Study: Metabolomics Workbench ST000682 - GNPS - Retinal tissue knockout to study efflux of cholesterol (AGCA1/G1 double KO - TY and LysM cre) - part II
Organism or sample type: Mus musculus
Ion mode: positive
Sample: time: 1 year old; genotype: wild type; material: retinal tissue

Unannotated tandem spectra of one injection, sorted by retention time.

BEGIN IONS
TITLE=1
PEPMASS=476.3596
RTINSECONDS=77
375.110 47
431.174 311
456.246 118
473.262 999
END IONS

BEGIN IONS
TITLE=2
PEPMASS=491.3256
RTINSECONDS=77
184.075 60
375.104 54
427.206 45
431.178 368
456.246 153
473.264 999
473.337 50
476.300 44
476.360 83
491.324 391
END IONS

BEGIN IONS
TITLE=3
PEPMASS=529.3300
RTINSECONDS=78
59.062 285
184.072 129
431.174 347
444.336 42
456.240 126
473.263 999
476.304 56
476.366 54
491.325 525
529.325 666
END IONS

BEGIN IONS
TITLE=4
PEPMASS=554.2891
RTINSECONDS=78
184.073 80
413.268 646
431.178 342
456.245 110
473.264 892
473.348 71
491.326 659
529.323 999
529.371 100
554.285 502
END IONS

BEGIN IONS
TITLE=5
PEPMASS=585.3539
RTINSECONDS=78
184.072 321
413.268 228
431.180 49
473.264 155
491.320 109
529.331 201
550.324 70
554.293 134
568.335 999
585.355 179
END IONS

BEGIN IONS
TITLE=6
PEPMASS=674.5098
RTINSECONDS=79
413.263 79
415.255 99
554.292 102
568.338 409
585.223 168
586.453 346
617.422 162
634.446 999
657.474 80
674.501 235
END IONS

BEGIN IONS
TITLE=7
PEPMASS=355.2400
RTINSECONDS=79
59.064 999
119.085 131
133.067 115
271.143 167
271.163 234
271.184 122
319.114 261
319.169 901
319.319 132
355.240 369
END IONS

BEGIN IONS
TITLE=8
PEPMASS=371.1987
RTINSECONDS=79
57.073 14
59.062 17
147.115 22
159.020 234
165.030 13
215.082 122
271.154 14
319.165 35
355.240 17
371.198 999
END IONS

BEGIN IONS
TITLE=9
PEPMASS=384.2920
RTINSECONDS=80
159.020 226
215.083 110
371.198 999
END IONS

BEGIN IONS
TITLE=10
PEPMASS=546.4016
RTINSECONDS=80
133.086 105
184.073 117
371.196 999
384.338 98
416.211 104
469.134 172
472.274 119
489.228 320
529.372 263
546.399 890
END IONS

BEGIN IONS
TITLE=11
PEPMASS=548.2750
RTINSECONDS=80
184.072 175
371.200 702
403.237 108
416.224 78
469.133 132
489.226 258
505.230 76
529.372 360
546.355 165
546.399 999
END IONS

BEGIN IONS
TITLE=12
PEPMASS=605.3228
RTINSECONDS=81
59.063 218
291.232 84
371.199 175
489.227 90
529.368 76
546.403 361
548.281 146
573.397 223
590.425 941
605.321 999
END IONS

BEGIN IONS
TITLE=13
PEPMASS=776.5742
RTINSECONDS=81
133.086 60
177.112 54
547.329 199
590.427 58
591.351 121
605.322 94
722.503 181
732.547 999
776.572 867
END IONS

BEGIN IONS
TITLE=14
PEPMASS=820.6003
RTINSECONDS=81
133.086 52
177.112 50
547.333 99
591.360 158
605.324 57
635.384 60
722.503 116
732.545 730
776.574 999
820.600 711
END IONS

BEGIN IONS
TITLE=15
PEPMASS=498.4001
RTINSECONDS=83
133.086 132
184.073 988
283.172 108
327.201 153
400.343 875
454.167 360
454.377 149
481.379 121
496.341 999
498.402 719
END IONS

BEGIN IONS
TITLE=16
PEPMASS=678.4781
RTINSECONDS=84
133.086 43
177.113 45
459.282 248
547.274 47
610.350 52
644.497 999
678.480 239
END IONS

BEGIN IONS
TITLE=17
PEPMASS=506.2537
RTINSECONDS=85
105.070 109
189.165 100
291.232 116
359.207 272
369.167 118
485.288 146
485.350 502
489.223 449
502.310 185
502.373 999
END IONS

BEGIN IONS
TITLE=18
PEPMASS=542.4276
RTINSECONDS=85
249.113 176
359.207 286
369.176 131
380.271 117
485.286 226
485.348 580
489.230 628
502.316 249
502.378 999
542.422 523
END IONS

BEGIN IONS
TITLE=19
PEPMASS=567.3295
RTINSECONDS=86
317.116 194
485.350 251
489.230 269
502.311 178
502.378 487
530.382 357
542.423 282
547.275 690
547.404 999
567.329 750
END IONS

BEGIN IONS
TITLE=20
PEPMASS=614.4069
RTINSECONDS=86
317.116 108
485.352 229
489.225 155
502.376 379
530.368 97
542.419 104
547.276 410
547.402 562
567.331 999
614.399 114
END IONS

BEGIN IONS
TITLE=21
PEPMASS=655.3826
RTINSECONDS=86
485.347 257
489.228 212
502.329 183
502.375 344
542.425 202
547.277 319
547.396 693
567.331 999
614.399 203
655.375 590
END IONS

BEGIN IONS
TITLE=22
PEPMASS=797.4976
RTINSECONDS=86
547.276 40
547.403 56
567.329 89
655.379 134
709.447 999
797.502 978
END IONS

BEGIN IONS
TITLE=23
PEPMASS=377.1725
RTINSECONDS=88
149.021 58
159.118 138
195.120 113
301.142 999
337.205 60
337.225 64
349.295 164
366.247 61
366.269 98
377.171 556
END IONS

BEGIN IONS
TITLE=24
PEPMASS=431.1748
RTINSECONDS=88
149.022 224
301.139 326
375.113 149
377.174 510
391.129 146
391.244 128
391.286 153
393.322 327
410.353 145
431.173 999
END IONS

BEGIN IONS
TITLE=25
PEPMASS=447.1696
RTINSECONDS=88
223.052 131
301.141 237
303.187 177
375.112 169
377.174 314
393.320 191
410.349 189
431.173 999
431.275 115
447.169 912
END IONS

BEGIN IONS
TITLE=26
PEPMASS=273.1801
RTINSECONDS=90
133.063 534
141.069 581
142.078 515
145.102 46
157.100 418
171.114 49
189.128 421
256.230 161
256.259 50
273.178 999
END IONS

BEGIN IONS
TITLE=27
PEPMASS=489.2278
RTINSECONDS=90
119.086 54
273.180 80
281.134 98
315.180 211
415.212 999
432.230 90
432.250 54
441.324 317
458.345 359
489.228 73
END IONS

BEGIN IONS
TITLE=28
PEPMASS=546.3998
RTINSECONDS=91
133.084 73
184.073 865
315.184 96
415.211 360
441.327 158
458.351 158
489.230 84
522.348 999
529.373 295
546.401 855
END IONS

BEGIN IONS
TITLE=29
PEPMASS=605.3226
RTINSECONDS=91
59.063 80
371.228 328
539.414 52
546.400 40
556.441 999
573.399 42
590.427 139
605.324 446
END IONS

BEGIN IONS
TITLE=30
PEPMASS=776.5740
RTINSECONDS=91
133.086 40
177.112 34
547.334 183
556.454 36
591.358 40
605.322 43
605.426 73
621.403 268
732.552 999
776.574 404
END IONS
